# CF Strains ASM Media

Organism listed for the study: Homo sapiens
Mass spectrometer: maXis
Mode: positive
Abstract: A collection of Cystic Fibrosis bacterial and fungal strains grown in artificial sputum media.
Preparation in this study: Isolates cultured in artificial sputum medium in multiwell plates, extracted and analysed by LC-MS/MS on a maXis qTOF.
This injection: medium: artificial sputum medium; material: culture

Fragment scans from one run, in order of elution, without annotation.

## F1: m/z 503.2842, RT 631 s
(147.113 193); (215.190 162); (247.085 172); (345.880 159); (457.283 156); (458.265 208); (500.496 175); (501.346 322); (501.514 150); (503.280 999)

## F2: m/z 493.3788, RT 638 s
(109.099 139); (405.325 571); (406.331 458); (407.326 169); (408.834 160); (433.320 999); (435.319 164); (451.327 812); (477.360 139); (493.376 192)

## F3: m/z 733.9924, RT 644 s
(167.978 105); (184.074 999); (185.073 75); (413.206 104); (478.231 69); (575.507 99); (591.534 129); (597.484 74); (695.459 91); (731.593 87)

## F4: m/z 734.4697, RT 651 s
(164.009 242); (167.979 155); (184.074 666); (185.077 113); (185.989 94); (478.230 101); (575.500 187); (597.484 103); (695.459 105); (734.467 999)

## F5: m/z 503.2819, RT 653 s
(119.091 149); (182.941 120); (248.103 130); (273.185 173); (374.340 120); (457.278 412); (458.281 120); (501.377 135); (501.440 169); (503.283 999)

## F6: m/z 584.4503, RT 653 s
(115.073 756); (124.110 999); (240.149 452); (274.163 560); (282.278 803); (283.282 607); (295.201 439); (311.230 452); (311.296 992); (582.354 749)

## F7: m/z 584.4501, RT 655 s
(121.099 489); (124.115 440); (125.056 643); (162.047 454); (283.272 412); (298.167 461); (299.301 454); (311.293 999); (329.972 566); (442.357 496)

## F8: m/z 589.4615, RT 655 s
(186.109 121); (205.761 103); (310.302 112); (333.240 102); (414.376 127); (573.643 96); (576.250 95); (586.695 103); (587.548 999); (587.610 130)

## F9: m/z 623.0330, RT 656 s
(264.263 334); (331.954 503); (413.975 474); (455.993 386); (477.985 591); (540.007 999); (575.363 334); (602.013 445); (619.362 334); (623.032 988)

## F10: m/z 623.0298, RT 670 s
(264.266 475); (331.951 428); (393.987 639); (413.975 376); (475.992 440); (478.981 412); (540.006 999); (558.018 568); (620.377 575); (623.032 839)

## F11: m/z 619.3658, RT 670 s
(89.061 389); (106.074 366); (115.073 324); (393.979 324); (415.059 310); (477.990 657); (540.009 478); (558.009 610); (559.856 314); (619.369 999)

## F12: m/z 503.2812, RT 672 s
(155.103 96); (198.064 106); (219.054 153); (399.241 142); (441.312 98); (457.277 140); (458.335 128); (486.441 108); (501.382 100); (503.280 999)

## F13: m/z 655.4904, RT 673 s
(191.105 138); (320.232 115); (339.283 140); (369.258 124); (373.230 111); (376.265 142); (572.953 128); (588.538 172); (590.481 115); (655.491 999)

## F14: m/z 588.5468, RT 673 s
(157.120 362); (200.121 337); (246.225 311); (261.171 285); (262.252 285); (313.271 290); (335.253 591); (436.519 270); (480.794 270); (588.554 999)

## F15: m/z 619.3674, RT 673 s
(125.995 270); (262.258 252); (264.273 368); (270.943 248); (475.989 263); (477.980 259); (540.005 567); (558.023 323); (617.532 327); (619.365 999)

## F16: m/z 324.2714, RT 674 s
(98.008 129); (99.016 142); (112.021 118); (172.922 118); (190.904 131); (196.119 142); (210.130 205); (252.076 126); (283.312 131); (324.272 999)

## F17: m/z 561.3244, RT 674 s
(196.172 118); (233.122 150); (282.281 376); (310.308 209); (329.228 114); (337.298 110); (472.111 112); (559.384 757); (559.519 595); (561.324 999)

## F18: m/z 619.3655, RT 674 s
(206.963 177); (250.910 208); (262.252 263); (331.949 180); (393.979 247); (413.977 270); (477.986 359); (540.007 466); (602.666 182); (619.367 999)

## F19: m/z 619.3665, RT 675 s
(122.990 310); (264.270 383); (267.944 297); (331.958 344); (332.286 306); (338.994 340); (477.991 362); (540.007 400); (617.486 349); (619.363 999)

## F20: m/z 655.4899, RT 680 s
(179.138 101); (180.062 93); (189.019 85); (223.092 84); (264.263 85); (317.214 305); (340.302 90); (373.232 79); (377.670 82); (655.486 999)

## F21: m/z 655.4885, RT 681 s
(167.013 125); (278.261 143); (317.210 211); (318.215 145); (319.031 151); (337.272 181); (339.290 125); (600.574 145); (617.498 135); (655.489 999)

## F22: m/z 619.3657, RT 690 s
(140.911 270); (262.254 277); (264.267 290); (277.208 273); (331.955 322); (455.985 465); (477.988 342); (478.000 351); (540.004 641); (619.369 999)

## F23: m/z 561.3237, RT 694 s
(93.082 219); (252.263 202); (264.268 999); (265.270 289); (282.275 262); (457.289 219); (515.309 270); (559.380 553); (559.516 646); (561.320 979)

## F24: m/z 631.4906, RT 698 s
(99.081 227); (109.099 182); (117.103 245); (317.202 209); (319.224 625); (603.932 188); (629.368 272); (629.410 221); (629.484 251); (631.492 999)

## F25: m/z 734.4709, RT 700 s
(164.009 112); (167.978 249); (184.074 515); (301.209 102); (415.219 86); (478.238 76); (575.503 77); (597.487 91); (731.552 79); (734.470 999)

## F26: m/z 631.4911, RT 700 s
(175.130 114); (313.275 210); (314.271 117); (319.222 275); (336.999 101); (375.242 165); (586.539 126); (587.523 106); (629.483 112); (631.491 999)

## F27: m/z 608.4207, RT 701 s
(85.099 104); (163.081 106); (224.102 104); (327.337 109); (371.346 106); (400.262 113); (579.369 109); (588.385 139); (606.474 241); (608.420 999)

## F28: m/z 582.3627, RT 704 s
(162.994 122); (203.132 115); (243.915 115); (269.116 129); (342.233 117); (346.901 131); (418.238 126); (474.312 635); (530.374 999); (582.366 187)

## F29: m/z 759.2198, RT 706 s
(184.074 999); (185.080 155); (221.084 112); (281.049 256); (299.058 391); (359.027 160); (415.032 207); (429.088 323); (503.104 202); (504.108 152)

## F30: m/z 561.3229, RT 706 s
(185.131 184); (242.294 175); (262.257 210); (264.269 261); (346.320 184); (427.153 190); (515.360 184); (559.381 682); (559.512 320); (561.325 999)

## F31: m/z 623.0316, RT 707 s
(87.042 236); (99.047 198); (157.120 241); (175.130 158); (282.279 177); (477.999 215); (619.365 198); (620.369 390); (620.439 205); (623.033 999)

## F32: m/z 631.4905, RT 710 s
(305.102 55); (313.274 104); (314.277 50); (319.224 314); (320.226 122); (321.234 61); (375.246 151); (474.310 94); (530.372 46); (631.489 999)

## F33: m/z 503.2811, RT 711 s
(115.107 138); (266.248 118); (321.173 140); (399.252 149); (416.380 136); (442.465 142); (457.272 203); (465.414 138); (501.352 133); (503.286 999)

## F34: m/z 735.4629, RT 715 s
(120.966 310); (133.087 220); (164.006 436); (167.980 478); (184.073 615); (415.210 237); (549.481 214); (575.512 223); (733.576 308); (735.459 999)

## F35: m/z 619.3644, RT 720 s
(96.928 406); (177.117 418); (393.967 636); (413.975 388); (476.000 884); (496.330 388); (540.007 884); (573.363 375); (617.557 775); (619.371 999)

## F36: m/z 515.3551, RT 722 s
(127.037 146); (257.259 132); (283.261 285); (309.258 121); (452.324 119); (469.312 135); (471.329 107); (501.261 132); (512.485 125); (515.355 999)

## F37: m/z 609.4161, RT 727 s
(98.925 146); (158.960 123); (250.111 193); (299.067 207); (323.311 142); (368.266 142); (485.479 149); (498.317 174); (521.005 135); (609.417 999)

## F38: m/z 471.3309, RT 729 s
(132.984 125); (157.983 137); (196.108 157); (395.188 125); (425.332 166); (468.499 113); (468.990 115); (469.390 186); (469.472 159); (471.328 999)

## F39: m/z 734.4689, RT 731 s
(85.102 193); (184.074 495); (200.129 217); (204.125 158); (435.194 158); (478.230 160); (480.239 226); (575.498 200); (695.459 247); (734.468 999)

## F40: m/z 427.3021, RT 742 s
(165.125 98); (199.123 118); (261.061 116); (266.147 111); (286.984 98); (351.176 109); (387.245 96); (425.356 120); (425.392 169); (427.303 999)

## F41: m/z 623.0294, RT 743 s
(289.937 249); (454.229 249); (477.986 534); (540.012 487); (567.307 267); (573.346 274); (608.653 274); (619.368 278); (620.363 479); (623.032 999)

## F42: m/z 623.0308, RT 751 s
(271.820 376); (274.171 353); (416.412 394); (561.507 717); (602.597 382); (619.363 517); (619.598 435); (620.376 582); (621.370 775); (623.026 999)

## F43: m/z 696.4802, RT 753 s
(80.948 215); (87.045 101); (158.101 115); (203.123 106); (390.233 100); (492.565 95); (551.574 101); (560.502 999); (561.500 628); (694.632 228)

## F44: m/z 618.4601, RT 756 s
(82.950 135); (413.979 154); (540.012 242); (558.010 176); (560.502 999); (561.500 324); (562.511 134); (615.578 221); (616.520 117); (616.634 127)

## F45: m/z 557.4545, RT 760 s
(87.046 512); (175.140 487); (249.105 625); (288.943 536); (301.216 804); (302.213 999); (364.247 560); (457.280 512); (517.411 487); (555.558 520)

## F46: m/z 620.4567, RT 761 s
(477.986 999); (481.729 469); (540.000 781); (558.024 625); (560.492 958); (561.506 877); (562.511 585); (617.507 836); (617.582 748); (618.610 748)

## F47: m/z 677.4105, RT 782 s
(439.203 118); (495.266 547); (496.270 201); (551.329 982); (552.334 279); (607.392 999); (608.389 174); (663.454 582); (664.457 347); (677.409 110)

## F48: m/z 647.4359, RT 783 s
(89.033 139); (132.101 148); (235.203 137); (252.269 266); (264.268 999); (264.303 158); (265.270 129); (448.289 145); (534.333 127); (647.432 285)

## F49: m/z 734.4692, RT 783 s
(164.008 132); (167.981 225); (184.073 292); (442.273 96); (597.478 137); (617.519 137); (618.527 103); (622.543 85); (695.458 169); (734.467 999)

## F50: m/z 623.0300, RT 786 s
(264.264 999); (265.269 600); (289.948 368); (540.003 590); (558.017 449); (620.360 515); (620.413 510); (621.372 656); (621.421 378); (623.024 409)

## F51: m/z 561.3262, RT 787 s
(125.027 135); (175.138 156); (189.079 168); (226.119 126); (354.328 154); (457.281 133); (515.320 203); (559.383 401); (559.516 553); (561.322 999)

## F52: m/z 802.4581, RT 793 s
(86.099 111); (139.101 64); (146.986 68); (184.073 999); (226.944 70); (334.900 70); (734.470 356); (735.469 127); (735.604 81); (768.546 68)

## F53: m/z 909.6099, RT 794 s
(124.088 388); (242.286 129); (243.283 125); (247.166 999); (248.167 150); (283.015 101); (597.495 88); (734.467 189); (794.474 84); (853.679 84)

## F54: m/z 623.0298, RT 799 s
(168.006 124); (330.021 134); (393.970 146); (455.984 163); (475.990 213); (477.986 228); (540.006 897); (541.011 141); (558.014 302); (623.031 999)

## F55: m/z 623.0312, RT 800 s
(393.975 178); (413.980 169); (458.042 219); (475.992 189); (477.006 160); (477.987 436); (540.004 691); (541.007 210); (558.020 202); (623.032 999)

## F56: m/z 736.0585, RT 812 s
(115.035 109); (229.112 100); (311.911 96); (368.929 98); (513.765 132); (622.027 112); (629.839 107); (644.012 999); (645.013 145); (645.148 103)
